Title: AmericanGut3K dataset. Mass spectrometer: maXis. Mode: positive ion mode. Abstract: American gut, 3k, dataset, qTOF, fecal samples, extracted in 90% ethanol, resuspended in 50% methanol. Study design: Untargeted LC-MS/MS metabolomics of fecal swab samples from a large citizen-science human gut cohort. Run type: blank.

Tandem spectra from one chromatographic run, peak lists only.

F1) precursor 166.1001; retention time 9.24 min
# ProductMz | rel_int
84.046 | 6
124.089 | 71
125.075 | 3
166.099 | 100

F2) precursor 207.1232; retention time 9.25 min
# ProductMz | rel_int
84.047 | 8
124.090 | 7
134.103 | 6
148.087 | 7
149.070 | 6
163.124 | 5
165.114 | 66
166.099 | 33
166.120 | 10
207.126 | 100

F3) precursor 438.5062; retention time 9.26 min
# ProductMz | rel_int
98.986 | 68
124.088 | 13
169.036 | 6
244.227 | 5
267.175 | 9
334.906 | 10
349.222 | 5
367.237 | 5
421.359 | 10
438.506 | 100

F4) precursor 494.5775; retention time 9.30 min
# ProductMz | rel_int
98.986 | 36
242.292 | 57
243.280 | 29
267.169 | 72
284.811 | 37
309.092 | 35
351.216 | 29
454.333 | 36
491.456 | 29
492.545 | 100

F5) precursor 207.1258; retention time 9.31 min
# ProductMz | rel_int
83.064 | 12
124.090 | 8
125.076 | 6
148.089 | 30
149.057 | 6
164.087 | 19
165.115 | 87
166.099 | 19
167.100 | 7
207.127 | 100

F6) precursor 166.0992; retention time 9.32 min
# ProductMz | rel_int
84.045 | 3
124.088 | 53
125.077 | 7
148.092 | 4
166.099 | 100

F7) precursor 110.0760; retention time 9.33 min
# ProductMz | rel_int
92.050 | 4
110.073 | 100

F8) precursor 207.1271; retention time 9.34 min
# ProductMz | rel_int
125.082 | 11
126.079 | 6
136.096 | 7
148.088 | 16
149.062 | 5
150.072 | 15
165.115 | 81
166.095 | 17
188.099 | 6
207.124 | 100

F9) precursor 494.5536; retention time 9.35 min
# ProductMz | rel_int
98.985 | 56
133.828 | 53
161.073 | 43
188.102 | 44
188.906 | 53
232.065 | 46
284.815 | 53
453.353 | 46
479.356 | 43
492.551 | 100

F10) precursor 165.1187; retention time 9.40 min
# ProductMz | rel_int
83.065 | 10
84.048 | 11
117.934 | 4
124.060 | 9
124.089 | 100
125.073 | 18
136.059 | 7
148.088 | 12
149.086 | 6

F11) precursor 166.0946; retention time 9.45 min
# ProductMz | rel_int
83.064 | 7
123.090 | 3
124.089 | 68
125.076 | 5
125.092 | 7
148.088 | 7
166.098 | 100

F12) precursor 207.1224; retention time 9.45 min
# ProductMz | rel_int
83.065 | 22
124.090 | 11
148.086 | 24
150.064 | 7
150.103 | 7
165.115 | 74
166.072 | 7
166.100 | 19
205.135 | 7
207.125 | 100

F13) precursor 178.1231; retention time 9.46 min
# ProductMz | rel_int
91.054 | 6
110.071 | 4
119.053 | 11
136.091 | 7
178.125 | 100

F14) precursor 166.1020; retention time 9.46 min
# ProductMz | rel_int
84.046 | 8
124.089 | 81
125.073 | 4
148.088 | 4
166.099 | 100

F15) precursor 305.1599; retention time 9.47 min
# ProductMz | rel_int
113.059 | 5
140.077 | 10
198.097 | 6
221.026 | 6
225.048 | 5
226.130 | 5
236.997 | 4
286.276 | 7
303.153 | 5
305.157 | 100

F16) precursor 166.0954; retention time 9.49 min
# ProductMz | rel_int
83.063 | 5
84.048 | 4
124.089 | 65
125.073 | 10
148.090 | 3
149.076 | 4
166.099 | 100

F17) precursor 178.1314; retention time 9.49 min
# ProductMz | rel_int
91.058 | 43
119.051 | 100
119.081 | 35
125.073 | 27
137.092 | 33
147.094 | 14
159.090 | 20

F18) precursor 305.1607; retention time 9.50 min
# ProductMz | rel_int
91.056 | 10
170.029 | 4
191.018 | 3
212.236 | 3
219.024 | 3
228.102 | 3
237.993 | 4
262.836 | 7
303.275 | 4
305.158 | 100

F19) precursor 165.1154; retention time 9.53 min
# ProductMz | rel_int
80.949 | 6
83.065 | 24
84.048 | 8
124.090 | 100
125.078 | 20
136.099 | 4
147.072 | 10
148.090 | 19
149.078 | 7
165.113 | 97

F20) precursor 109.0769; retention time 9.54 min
# ProductMz | rel_int
82.067 | 5
109.078 | 100

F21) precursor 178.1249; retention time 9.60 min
# ProductMz | rel_int
84.049 | 3
92.055 | 5
105.068 | 3
119.050 | 22
120.054 | 4
136.074 | 5
137.070 | 3
137.087 | 4
162.089 | 4
178.124 | 100

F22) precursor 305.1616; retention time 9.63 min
# ProductMz | rel_int
104.011 | 4
140.073 | 4
170.040 | 6
190.021 | 10
212.243 | 12
245.161 | 4
262.093 | 5
303.141 | 8
303.194 | 4
305.159 | 100

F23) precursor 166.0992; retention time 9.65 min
# ProductMz | rel_int
83.063 | 4
124.089 | 84
125.070 | 6
125.095 | 4
149.076 | 6
166.099 | 100

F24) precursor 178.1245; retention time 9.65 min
# ProductMz | rel_int
91.061 | 12
107.045 | 10
119.049 | 79
120.079 | 10
136.089 | 15
149.104 | 9
151.100 | 11
159.094 | 8
161.108 | 8
178.123 | 100

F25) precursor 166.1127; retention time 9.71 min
# ProductMz | rel_int
124.089 | 100
125.085 | 6
128.946 | 4
148.082 | 9

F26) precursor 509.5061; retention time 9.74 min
# ProductMz | rel_int
253.268 | 28
254.249 | 100
255.253 | 19
271.276 | 11
281.293 | 16
282.284 | 93
283.277 | 18
299.310 | 20
309.119 | 15
310.311 | 12

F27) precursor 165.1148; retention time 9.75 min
# ProductMz | rel_int
83.064 | 10
84.047 | 5
84.060 | 5
121.073 | 5
124.066 | 4
124.089 | 100
125.074 | 15
148.089 | 20
149.083 | 5
165.114 | 96

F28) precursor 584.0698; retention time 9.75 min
# ProductMz | rel_int
134.998 | 20
184.889 | 21
277.123 | 23
292.068 | 25
305.122 | 23
372.818 | 21
581.402 | 24
582.317 | 28
582.365 | 100
584.064 | 40

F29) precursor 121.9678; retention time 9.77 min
# ProductMz | rel_int
81.047 | 29
95.026 | 29
121.969 | 100

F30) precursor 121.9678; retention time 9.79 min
# ProductMz | rel_int
83.062 | 30
107.065 | 25
121.971 | 100

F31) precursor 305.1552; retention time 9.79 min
# ProductMz | rel_int
147.016 | 5
155.967 | 6
168.041 | 8
170.032 | 7
190.023 | 10
205.066 | 3
212.236 | 4
258.009 | 7
303.142 | 9
305.158 | 100

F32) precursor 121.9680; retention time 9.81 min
# ProductMz | rel_int
121.071 | 22
121.967 | 100
122.100 | 63

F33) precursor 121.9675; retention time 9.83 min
# ProductMz | rel_int
121.079 | 72
121.967 | 100
122.071 | 34
122.100 | 28

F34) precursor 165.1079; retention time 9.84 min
# ProductMz | rel_int
83.059 | 10
109.078 | 7
123.055 | 6
123.091 | 9
124.026 | 6
124.088 | 100
125.078 | 12
147.096 | 8
148.093 | 14
150.066 | 5

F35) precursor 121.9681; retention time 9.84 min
# ProductMz | rel_int
80.941 | 17
121.966 | 100

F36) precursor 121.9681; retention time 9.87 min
# ProductMz | rel_int
103.056 | 8
121.968 | 100

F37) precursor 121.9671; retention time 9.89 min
# ProductMz | rel_int
79.053 | 26
95.050 | 33
121.966 | 100

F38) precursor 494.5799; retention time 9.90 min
# ProductMz | rel_int
80.952 | 70
90.980 | 87
184.887 | 80
226.952 | 87
258.014 | 72
281.136 | 54
369.209 | 54
393.191 | 63
435.091 | 76
492.562 | 100

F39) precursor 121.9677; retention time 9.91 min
# ProductMz | rel_int
81.048 | 10
102.012 | 14
103.959 | 8
121.968 | 100

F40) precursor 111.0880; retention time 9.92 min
# ProductMz | rel_int
110.073 | 49
110.103 | 6
111.038 | 5
111.056 | 15
111.093 | 100

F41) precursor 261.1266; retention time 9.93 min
# ProductMz | rel_int
90.979 | 63
104.012 | 41
126.029 | 56
152.096 | 59
176.072 | 49
193.030 | 46
202.102 | 61
206.121 | 100

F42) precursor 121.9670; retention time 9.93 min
# ProductMz | rel_int
82.068 | 15
121.968 | 100

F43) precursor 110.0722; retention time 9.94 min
# ProductMz | rel_int
97.012 | 4
110.074 | 100

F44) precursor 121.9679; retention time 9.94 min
# ProductMz | rel_int
95.061 | 19
103.058 | 14
109.047 | 23
121.969 | 100

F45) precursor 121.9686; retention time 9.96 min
# ProductMz | rel_int
80.941 | 9
108.067 | 10
121.968 | 100

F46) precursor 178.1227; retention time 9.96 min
# ProductMz | rel_int
91.055 | 13
95.064 | 6
117.073 | 11
119.046 | 19
161.098 | 10
178.126 | 100

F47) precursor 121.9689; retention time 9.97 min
# ProductMz | rel_int
96.050 | 16
107.072 | 12
121.970 | 100

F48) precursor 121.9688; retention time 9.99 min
# ProductMz | rel_int
95.054 | 22
121.969 | 100

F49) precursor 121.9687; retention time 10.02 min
# ProductMz | rel_int
121.967 | 100
122.075 | 51
122.099 | 21

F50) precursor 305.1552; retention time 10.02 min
# ProductMz | rel_int
87.979 | 3
91.055 | 2
151.013 | 3
165.116 | 3
168.037 | 3
170.030 | 7
190.021 | 10
212.241 | 11
303.142 | 3
305.158 | 100

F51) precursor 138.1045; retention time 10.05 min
# ProductMz | rel_int
83.057 | 5
111.096 | 7
122.007 | 5
138.105 | 100

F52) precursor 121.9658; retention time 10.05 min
# ProductMz | rel_int
83.063 | 30
95.064 | 23
121.968 | 100

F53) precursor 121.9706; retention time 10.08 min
# ProductMz | rel_int
82.065 | 9
103.960 | 5
121.969 | 100

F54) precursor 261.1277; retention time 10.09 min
# ProductMz | rel_int
90.978 | 15
126.027 | 3
177.095 | 3
179.101 | 4
202.100 | 3
203.068 | 4
248.130 | 3
261.131 | 100

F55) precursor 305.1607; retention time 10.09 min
# ProductMz | rel_int
80.950 | 3
91.058 | 7
170.033 | 16
176.200 | 5
190.023 | 8
191.023 | 8
212.236 | 13
236.992 | 3
303.156 | 6
305.158 | 100

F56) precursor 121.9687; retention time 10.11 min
# ProductMz | rel_int
121.946 | 10
121.968 | 100
122.073 | 13
122.098 | 84

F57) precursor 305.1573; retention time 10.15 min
# ProductMz | rel_int
87.980 | 6
91.058 | 10
104.013 | 7
155.968 | 4
170.028 | 5
190.021 | 21
191.023 | 4
212.237 | 7
257.280 | 4
305.156 | 100

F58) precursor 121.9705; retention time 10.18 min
# ProductMz | rel_int
81.047 | 100

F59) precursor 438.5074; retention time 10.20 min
# ProductMz | rel_int
147.017 | 5
189.809 | 5
191.025 | 9
227.060 | 6
233.027 | 7
258.018 | 9
298.981 | 5
368.969 | 7
389.718 | 6
438.504 | 100

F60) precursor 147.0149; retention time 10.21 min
# ProductMz | rel_int
104.048 | 7
121.966 | 9
123.966 | 100
133.961 | 20
